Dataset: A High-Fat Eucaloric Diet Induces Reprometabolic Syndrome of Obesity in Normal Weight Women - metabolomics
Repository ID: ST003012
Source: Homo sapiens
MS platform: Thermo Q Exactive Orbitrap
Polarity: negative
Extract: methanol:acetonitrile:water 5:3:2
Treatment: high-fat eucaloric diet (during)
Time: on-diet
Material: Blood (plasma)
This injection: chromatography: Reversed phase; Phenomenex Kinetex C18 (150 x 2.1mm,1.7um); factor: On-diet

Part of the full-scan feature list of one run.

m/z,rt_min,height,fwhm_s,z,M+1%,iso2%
221.082,1.73,4.6e5,2,-,-,-
203.082,1.74,7.1e6,2,1,12,-
271.070,1.74,4.4e5,2,1,15,-
245.049,1.75,2.1e6,1,1,11,-
193.099,1.75,5.1e5,1,-,-,-
173.118,1.75,4.4e5,2,-,-,-
83.024,1.75,4.4e6,4,-,-,-
179.057,1.75,1.6e6,1,-,-,-
173.104,1.75,1.5e6,6,1,7,-
254.623,1.75,1.2e6,1,2,31,-
97.039,1.75,1.1e6,54,-,-,-
263.628,1.75,9.9e5,1,2,29,-
68.013,1.75,6.8e5,11,-,-,-
163.076,1.75,6.7e5,2,1,11,-
136.051,1.75,4.9e5,7,1,8,-
145.097,1.75,4.9e5,9,-,-,-
129.091,1.76,7.9e5,5,1,8,-
229.054,1.77,7.5e5,2,-,-,-
280.622,1.77,5.9e5,1,2,30,-
255.631,1.77,1.5e6,2,2,29,-
187.133,1.77,6.2e5,2,1,11,-
94.979,1.78,4.3e6,4,-,-,-
242.176,1.78,1.9e6,2,1,13,-
155.001,1.78,1.8e6,24,-,-,-
162.967,1.78,1.5e6,8,-,-,-
103.014,1.78,1.0e6,24,-,-,-
86.023,1.78,7.6e5,32,1,4,-
84.989,1.78,6.7e5,10,-,-,-
464.302,1.78,6.7e5,2,1,34,-
134.972,1.78,6.6e5,6,-,-,-
185.118,1.78,6.0e5,3,1,11,-
367.159,1.78,4.9e6,2,1,21,4
172.957,1.78,1.6e6,8,1,2,-
140.985,1.78,9.1e5,22,-,-,-
165.091,1.78,5.9e5,3,1,10,-
369.175,1.79,1.7e6,2,1,21,5
498.290,1.79,1.1e6,2,1,30,-
399.222,1.79,1.0e6,2,1,23,-
397.206,1.79,5.0e5,2,1,26,-
449.151,1.80,9.3e5,2,1,20,-
448.307,1.81,3.3e6,2,1,29,5
201.149,1.81,4.4e5,3,1,12,-
121.028,1.82,1.7e6,3,-,-,-
194.905,1.83,1.1e6,6,-,-,-
363.061,1.84,1.1e6,4,1,16,9
134.894,1.84,8.5e5,8,-,-,-
345.050,1.84,8.2e5,7,1,19,-
377.077,1.84,6.6e5,4,1,19,-
242.176,1.85,1.8e6,4,1,13,-
299.045,1.86,1.0e7,4,-,-,-
83.024,1.86,4.1e6,2,-,-,-
117.927,1.86,2.5e6,6,1,7,-
300.044,1.86,1.5e6,4,1,11,5
301.041,1.86,1.1e6,4,-,-,-
261.060,1.86,9.7e5,5,-,-,-
339.003,1.86,7.7e5,4,1,22,12
359.011,1.86,4.6e5,3,1,15,-
141.016,1.86,4.3e6,3,-,-,-
121.028,1.86,3.0e6,3,1,8,-
285.083,1.87,6.4e7,4,1,8,7
299.099,1.87,6.0e7,4,1,10,7
443.142,1.87,6.5e6,3,1,27,13
265.148,1.87,4.8e6,2,1,14,4
275.055,1.87,3.9e6,4,1,4,37
112.984,1.87,3.5e6,22,-,-,-
146.024,1.87,3.0e6,3,1,9,-
307.065,1.87,2.2e6,5,1,8,-
377.022,1.87,1.6e6,4,1,23,14
267.073,1.87,9.8e5,4,-,-,-
321.081,1.87,9.5e5,5,-,-,-
359.066,1.87,8.4e5,8,1,18,11
367.032,1.87,7.8e5,5,1,23,12
302.074,1.87,7.8e5,5,-,-,-
503.109,1.87,5.6e5,3,1,37,-
239.078,1.87,1.2e8,4,1,3,7
240.077,1.87,7.9e6,4,1,21,6
297.153,1.87,2.6e6,2,1,18,6
277.185,1.87,7.2e5,3,1,17,-
115.075,1.87,6.0e5,29,-,-,-
76.969,1.88,7.9e5,5,-,-,-
118.926,1.88,6.4e5,7,-,-,-
116.927,1.88,2.1e7,8,-,-,-
144.044,1.88,2.9e6,1,-,-,-
221.067,1.88,2.8e6,4,1,8,-
248.080,1.89,4.6e5,3,2,23,-
309.175,1.90,7.3e5,2,1,16,-
225.062,1.90,5.3e5,2,-,-,-
311.169,1.90,7.3e6,2,1,19,5
143.107,1.90,4.5e6,4,1,8,-
165.040,1.90,1.4e6,2,1,4,8
239.068,1.90,9.5e5,5,-,-,-
435.203,1.91,7.1e5,2,1,22,-
421.188,1.91,4.9e5,2,1,22,-
116.927,1.92,1.7e7,4,-,-,-
144.044,1.92,1.0e7,2,1,10,-
582.378,1.92,7.1e5,15,-,-,-
568.363,1.92,6.8e5,15,-,-,-
325.185,1.93,6.3e6,2,1,20,4
293.180,1.93,8.7e5,2,1,16,-
421.227,1.93,7.6e5,2,1,24,-
221.121,1.95,2.1e7,7,1,8,3
207.105,1.95,5.1e6,6,1,8,3
554.347,1.95,4.6e6,7,1,28,5
161.099,1.95,4.6e6,6,1,7,3
540.331,1.95,3.9e6,7,1,27,5
222.121,1.95,6.3e5,7,-,-,-
141.016,1.96,4.8e6,6,-,-,-
339.200,1.96,3.2e6,2,1,20,4
283.104,1.96,7.5e5,5,1,8,-
237.098,1.96,7.1e5,5,-,-,-
83.024,1.96,3.4e6,10,-,-,-
158.060,1.97,3.4e6,3,1,11,-
333.208,1.97,4.9e5,3,1,22,-
116.927,1.98,1.3e7,4,-,-,-
578.347,2.00,1.4e6,6,1,32,-
564.331,2.00,1.3e6,6,1,30,-
776.545,2.00,4.6e5,23,-,-,-
141.016,2.01,4.6e6,5,-,-,-
116.927,2.05,1.1e7,4,-,-,-
443.142,2.05,1.5e6,12,1,29,14
141.016,2.06,4.3e6,4,-,-,-
143.107,2.06,4.0e6,5,1,9,-
239.060,2.07,8.3e6,3,1,2,10
223.028,2.07,1.6e6,2,-,-,-
240.058,2.07,1.1e6,2,1,9,7
465.305,2.08,4.5e5,2,1,30,-
160.956,2.09,6.6e5,3,1,7,65
405.268,2.09,6.1e5,8,1,24,-
106.040,2.10,6.4e6,12,-,-,-
429.180,2.10,2.4e6,9,1,26,-
357.123,2.10,5.8e5,8,1,17,-
419.284,2.10,4.7e5,9,-,-,-
83.024,2.10,3.6e6,4,-,-,-
222.077,2.11,4.9e5,3,1,13,-
431.185,2.13,2.1e6,2,1,21,4
445.200,2.13,2.0e6,2,1,21,4
227.165,2.13,8.0e5,3,1,15,-
851.565,2.14,5.8e5,25,-,-,-
365.164,2.14,6.2e6,10,1,21,9
169.123,2.14,1.3e6,3,1,12,-
443.196,2.14,1.0e6,10,1,27,-
473.219,2.14,5.4e5,4,1,32,-
119.034,2.14,4.6e5,33,-,-,-
157.122,2.15,9.9e6,3,1,10,-
194.082,2.15,6.3e5,2,1,14,-
790.562,2.16,5.9e5,26,1,50,-
411.170,2.17,2.0e6,14,-,-,-
383.175,2.17,1.6e6,9,1,21,8
850.561,2.17,1.1e6,24,-,-,-
489.147,2.17,6.6e5,10,-,-,-
503.163,2.17,6.5e5,8,-,-,-
446.171,2.17,4.7e5,14,1,31,-
313.079,2.19,3.5e6,2,-,-,-
314.078,2.19,6.6e5,2,-,-,-
315.075,2.19,4.6e5,2,-,-,-
864.577,2.20,1.6e6,20,1,54,-
311.223,2.21,9.3e5,3,1,20,-
83.024,2.22,5.2e6,2,-,-,-
183.138,2.22,1.5e6,2,1,14,-
83.024,2.23,5.9e6,3,-,-,-
171.138,2.24,1.5e7,2,1,10,-
391.289,2.24,5.1e5,11,1,21,-
351.203,2.28,1.1e7,12,1,18,6
116.927,2.28,1.1e7,14,-,-,-
365.219,2.28,7.5e6,11,1,20,5
305.198,2.28,4.0e6,13,1,11,6
425.186,2.28,1.4e6,16,1,26,8
269.213,2.28,7.5e5,2,1,16,-
403.289,2.28,6.1e5,18,1,31,-
520.394,2.28,5.7e5,47,-,-,-
389.275,2.28,5.1e5,17,1,20,11
412.172,2.28,4.9e5,14,-,-,-
165.040,2.30,3.8e6,2,1,5,7
106.040,2.32,2.5e7,7,-,-,-
83.024,2.32,6.8e6,4,-,-,-
124.050,2.32,2.0e6,8,-,-,-
185.154,2.32,1.1e6,4,1,11,-
205.159,2.35,8.9e5,2,1,14,-
199.170,2.41,1.1e7,2,1,12,-
467.287,2.42,1.3e7,22,1,31,6
116.927,2.42,1.2e7,9,-,-,-
453.271,2.42,7.7e6,24,1,27,6
407.266,2.42,2.2e6,24,1,26,-
470.262,2.42,1.1e6,15,1,24,7
443.243,2.42,1.0e6,19,1,24,36
297.244,2.42,6.7e5,3,1,20,-
225.186,2.44,9.3e5,2,1,17,-
239.060,2.45,9.6e5,2,-,-,-
106.040,2.46,3.8e7,4,-,-,-
83.024,2.46,7.8e6,4,-,-,-
132.055,2.46,4.4e6,2,1,7,-
133.051,2.46,4.0e6,4,-,-,-
130.040,2.46,3.2e6,2,-,-,-
124.050,2.46,2.9e6,4,1,4,-
120.055,2.46,2.8e6,4,1,9,4
159.067,2.46,2.4e6,4,1,8,-
147.067,2.46,2.3e6,4,-,-,-
171.067,2.46,2.2e6,2,-,-,-
157.051,2.46,2.2e6,2,1,7,-
186.078,2.46,2.0e6,2,-,-,-
